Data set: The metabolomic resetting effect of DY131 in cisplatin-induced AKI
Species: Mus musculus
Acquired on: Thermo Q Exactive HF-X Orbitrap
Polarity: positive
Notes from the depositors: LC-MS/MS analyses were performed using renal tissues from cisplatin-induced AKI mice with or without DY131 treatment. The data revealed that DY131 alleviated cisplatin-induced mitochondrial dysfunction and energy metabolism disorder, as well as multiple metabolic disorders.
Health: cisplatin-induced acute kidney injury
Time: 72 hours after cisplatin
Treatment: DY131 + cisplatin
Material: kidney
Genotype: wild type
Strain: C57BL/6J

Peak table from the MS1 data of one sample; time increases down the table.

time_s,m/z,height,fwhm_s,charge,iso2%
273,209.2,3.4e4,4,-,-
273,309.2,2.1e4,6,-,-
274,723.4,3.8e5,12,-,-
274,723.8,2.3e5,13,-,-
274,581.3,9.8e4,4,-,-
274,484.3,5.9e4,4,-,-
275,738.4,3.2e5,11,-,-
275,139.1,3.2e5,8,-,-
275,723.1,3.1e5,14,1,-
275,244.1,1.6e5,8,-,-
275,387.2,2.8e4,7,-,-
276,264.1,1.0e5,8,-,-
276,200.0,9.7e4,19,-,-
276,238.1,6.7e4,5,-,-
276,161.0,6.1e4,27,-,-
276,240.0,3.2e4,16,-,-
276,253.1,2.2e4,5,-,-
276,382.2,2.2e4,9,-,-
276,211.1,2.0e4,5,-,-
277,313.3,7.9e4,5,-,-
277,746.8,5.0e4,8,-,-
278,752.8,3.9e5,13,-,-
278,753.1,2.8e5,11,-,-
278,206.1,2.5e5,20,-,-
278,753.5,1.4e5,12,-,-
278,738.8,1.4e5,13,-,-
278,326.2,1.2e5,4,-,-
278,732.4,4.4e4,13,-,-
278,293.1,3.1e4,4,-,-
278,239.0,2.3e4,8,-,-
278,297.0,2.0e4,4,-,-
279,767.8,2.8e5,15,-,-
279,231.1,2.1e5,8,-,-
279,224.1,1.2e5,9,-,-
279,269.1,1.0e5,4,-,-
279,185.0,7.8e4,15,-,-
279,1033.1,3.2e4,14,-,-
280,77.0,1.3e5,5,-,-
280,256.1,1.1e5,6,-,-
280,695.4,7.4e4,6,-,-
280,695.1,5.6e4,8,-,-
280,680.4,4.3e4,11,-,-
280,235.9,3.8e4,10,-,-
280,256.3,3.6e4,8,-,-
280,209.2,2.6e4,9,-,-
281,182.0,1.7e5,19,-,-
281,710.1,1.3e5,4,-,-
281,314.2,6.5e4,6,-,-
281,623.4,5.7e4,8,-,-
281,219.1,3.1e4,8,-,-
282,737.8,3.9e5,12,-,-
282,752.4,3.8e5,13,-,-
282,739.1,1.8e5,6,-,-
282,724.4,1.3e5,8,-,-
282,724.8,1.1e5,6,-,-
282,709.8,8.3e4,6,-,-
282,725.1,7.2e4,4,-,-
282,358.2,6.7e4,5,-,-
282,646.4,4.0e4,5,-,-
282,197.1,2.0e4,7,-,-
283,781.8,4.0e5,13,1,-
283,767.1,3.6e5,13,1,-
283,796.5,3.4e5,12,1,-
283,782.5,3.1e5,12,1,-
283,753.8,2.1e5,5,-,-
283,739.5,1.8e5,5,-,-
283,754.1,1.8e5,6,-,-
283,754.5,1.4e5,5,-,-
283,307.1,1.4e5,7,-,-
283,291.1,1.3e5,4,-,-
283,149.0,9.5e4,15,-,-
283,283.1,6.8e4,4,-,-
283,359.1,4.4e4,5,-,-
283,761.5,3.5e4,15,-,-
283,597.3,3.0e4,5,-,-
284,811.8,2.7e5,12,-,-
284,139.1,2.5e5,7,-,-
284,768.8,2.3e5,5,-,-
284,812.2,1.9e5,10,-,-
284,769.1,1.8e5,4,-,-
284,107.0,1.2e5,6,-,-
284,402.2,1.0e5,5,-,-
284,91.1,9.6e4,7,-,-
284,302.1,6.0e4,7,-,-
284,399.1,5.3e4,5,-,-
284,304.0,3.6e4,5,-,-
284,613.5,2.6e4,5,-,-
285,826.2,3.4e5,11,1,-
285,825.8,3.2e5,9,1,-
285,797.1,3.1e5,11,-,-
285,268.1,1.7e5,6,-,-
285,798.5,1.5e5,5,-,-
285,534.3,1.3e5,4,-,-
285,131.0,1.3e5,4,-,-
285,578.3,1.3e5,4,-,-
285,446.3,1.2e5,5,-,-
285,490.3,9.9e4,4,-,-
285,248.1,5.6e4,4,-,-
285,635.1,5.2e4,6,-,-
285,310.2,5.2e4,4,-,-
285,295.1,4.9e4,4,-,-
285,155.0,3.8e5,4,-,-
285,798.2,2.6e5,6,-,-
285,812.8,2.3e5,5,-,-
285,163.1,2.2e5,5,-,-
285,172.1,1.8e5,4,-,-
285,266.1,1.7e5,5,-,-
285,158.1,1.2e5,4,-,-
285,201.0,1.1e5,19,-,-
285,388.0,1.0e5,5,-,-
285,622.4,7.9e4,4,-,-
285,116.1,6.5e4,10,-,-
285,624.3,3.6e4,8,-,-
286,840.8,3.9e5,12,1,-
286,811.1,3.4e5,11,-,-
286,826.5,2.8e5,13,-,-
286,827.5,2.7e5,3,-,-
286,840.5,2.5e5,9,-,-
286,229.2,2.5e5,5,-,-
286,855.8,2.5e5,7,1,-
286,855.2,2.5e5,9,-,-
286,870.2,2.3e5,7,-,-
286,884.9,2.0e5,11,-,-
286,813.2,2.0e5,5,-,-
286,869.9,1.7e5,7,-,-
286,202.1,1.2e5,3,-,-
286,275.0,9.3e4,4,-,-
286,320.1,8.9e4,3,-,-
286,710.4,6.4e4,8,-,-
286,316.0,6.2e4,4,-,-
286,913.9,5.5e4,5,-,-
286,195.0,4.8e4,18,-,-
286,386.2,3.9e4,7,-,-
286,236.1,3.4e4,13,-,-
287,855.5,3.4e5,8,1,-
287,841.2,3.1e5,10,-,-
287,842.2,2.9e5,3,-,-
287,870.5,2.1e5,8,-,-
287,842.5,1.4e5,4,-,-
288,173.1,2.7e5,7,-,-
288,701.1,1.8e5,6,-,-
289,667.9,1.5e5,4,-,-
290,899.5,2.8e5,8,-,-
290,899.2,1.4e5,6,-,-
290,88.1,1.3e5,7,-,-
294,156.0,3.2e5,6,-,-
295,257.1,2.8e5,3,-,-
295,139.0,2.2e5,23,-,-
295,196.0,1.6e5,15,-,-
295,176.1,1.4e5,5,-,-
296,306.1,2.1e5,5,-,-
296,328.1,6.9e4,4,-,-
297,247.1,7.6e4,15,-,-
298,276.2,3.5e5,4,-,-
298,232.1,8.3e4,4,-,-
299,189.1,1.9e5,4,-,-
299,205.1,4.0e4,6,-,-
300,228.1,1.3e5,7,-,-
300,271.1,1.1e5,6,-,-
300,250.1,7.0e4,7,-,-
301,117.1,3.3e5,7,-,-
301,933.9,4.8e4,11,-,-
301,124.0,3.7e4,10,-,-
301,293.1,3.6e4,5,-,-
302,183.1,3.4e5,5,-,-
302,933.5,6.1e4,8,-,-
302,904.2,4.6e4,7,-,-
303,977.6,8.3e4,9,-,-
303,85.1,8.2e4,16,-,-
303,239.1,6.9e4,8,-,-
303,256.1,6.4e4,6,-,-
303,977.2,4.7e4,9,1,-
303,80.0,3.3e4,16,-,-
303,819.5,2.4e4,10,-,-
304,234.1,1.2e5,3,-,-
304,200.1,1.0e5,4,-,-
304,919.2,3.7e4,9,-,-
304,1036.3,3.4e4,12,-,-
304,963.6,3.2e4,7,-,-
304,279.0,2.8e4,5,-,-
304,236.0,2.7e4,7,-,-
305,237.1,9.5e4,9,-,-
305,238.0,4.9e4,8,-,-
305,96.0,4.7e4,14,-,-
305,245.1,4.2e4,8,-,-
306,341.2,6.7e4,6,-,-
306,180.0,5.5e4,19,-,-
306,1022.3,5.0e4,7,-,-
306,934.6,3.0e4,9,-,-
306,738.9,1.7e4,6,-,-
307,122.1,2.5e5,16,-,-
307,113.0,1.6e5,14,-,-
307,201.0,1.5e5,23,-,-
307,83.1,1.2e5,12,-,-
307,185.0,1.1e5,20,-,-
307,226.2,8.3e4,17,-,-
307,323.0,8.1e4,17,-,-
307,814.6,6.1e4,5,-,-
307,131.1,5.4e4,11,-,-
307,1021.6,5.3e4,9,1,-
